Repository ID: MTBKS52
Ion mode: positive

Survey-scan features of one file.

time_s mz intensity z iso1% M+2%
1112 318.801 7.1e0 - - -
1112 102.097 1.6e1 - - -
1113 128.956 3.9e1 - - -
1113 201.018 1.9e1 - - -
1113 100.938 1.8e1 - - -
1113 102.093 1.3e1 - - -
1113 146.942 1.7e1 - - -
1113 287.899 1.1e1 - - -
1114 186.965 3.1e1 - - -
1114 154.976 1.6e1 - - -
1114 242.895 7.1e0 - - -
1114 202.023 6.1e0 - - -
1114 193.933 1.6e1 - - -
1114 303.896 1.3e1 - - -
1114 163.942 1.3e1 - - -
1115 153.959 8.6e0 - - -
1116 115.967 1.3e1 - - -
1116 112.959 6.1e0 - - -
1116 137.970 9.5e0 - - -
1117 163.950 1.1e1 - - -
1118 246.870 2.6e1 - - -
1118 275.889 5.1e0 - - -
1118 128.038 5.1e0 - - -
1118 217.858 6.1e0 - - -
1119 115.973 8.1e0 - - -
1119 146.947 2.4e1 - - -
1119 114.969 1.5e1 - - -
1119 140.965 1.3e1 - - -
1120 117.941 2.6e1 - - -
1120 128.957 3.7e1 - - -
1120 100.933 1.6e1 - - -
1120 156.010 1.6e1 - - -
1121 100.937 1.9e1 - - -
1122 142.969 3.7e1 - - -
1122 139.967 2.6e1 - - -
1122 241.895 1.2e1 - - -
1122 107.953 1.0e1 - - -
1122 414.738 6.7e0 - - -
1123 135.953 2.5e1 - - -
1123 145.931 2.1e1 - - -
1124 178.006 8.4e0 - - -
1124 141.006 7.1e0 - - -
1124 126.976 6.1e0 - - -
1124 193.911 7.1e0 - - -
1125 102.095 1.5e1 - - -
1125 155.007 3.0e1 - - -
1125 107.071 5.1e0 - - -
1126 131.982 5.1e0 - - -
1126 149.956 6.1e0 - - -
1127 142.968 3.7e1 - - -
1127 135.949 3.1e1 - - -
1127 144.957 8.1e0 - - -
1127 101.974 6.1e0 - - -
1128 121.129 5.1e0 - - -
1128 263.871 1.4e1 - - -
1129 106.995 5.1e0 - - -
1130 139.969 3.5e1 - - -
1131 135.952 3.8e1 - - -
1131 146.944 1.5e1 - - -
1131 107.952 1.2e1 - - -
1132 100.936 1.6e1 - - -
1132 185.991 1.4e1 - - -
1132 158.007 6.5e0 - - -
1133 112.962 8.1e0 - - -
1133 275.891 7.1e0 - - -
1133 258.895 2.5e1 - - -
1133 241.895 1.2e1 - - -
1133 303.889 6.1e0 - - -
1135 128.954 2.9e1 - - -
1137 142.965 2.6e1 - - -
1137 144.965 8.1e0 - - -
1138 149.958 7.1e0 - - -
1138 128.037 6.1e0 - - -
1139 293.857 5.1e0 - - -
1139 107.959 1.5e1 - - -
1140 135.951 3.8e1 - - -
1140 101.969 5.8e0 - - -
1140 116.953 6.1e0 - - -
1141 100.935 9.1e0 - - -
1141 130.968 2.1e1 - - -
1142 185.995 1.8e1 - - -
1142 235.883 5.1e0 - - -
1142 186.965 2.4e1 - - -
1143 149.952 4.1e0 - - -
1145 117.944 3.1e1 - - -
1145 146.947 1.8e1 - - -
1145 220.049 9.1e0 - - -
1145 142.969 2.8e1 - - -
1145 105.967 9.1e0 - - -
1145 140.964 6.1e0 - - -
1146 145.965 1.4e1 - - -
1146 100.935 1.2e1 - - -
1146 174.040 7.1e0 - - -
1147 135.950 4.2e1 - - -
1148 155.008 2.3e1 - - -
1148 107.954 1.9e1 - - -
1148 186.963 1.8e1 - - -
1148 130.967 1.5e1 - - -
1148 100.942 1.1e1 - - -
1149 160.999 2.2e1 - - -
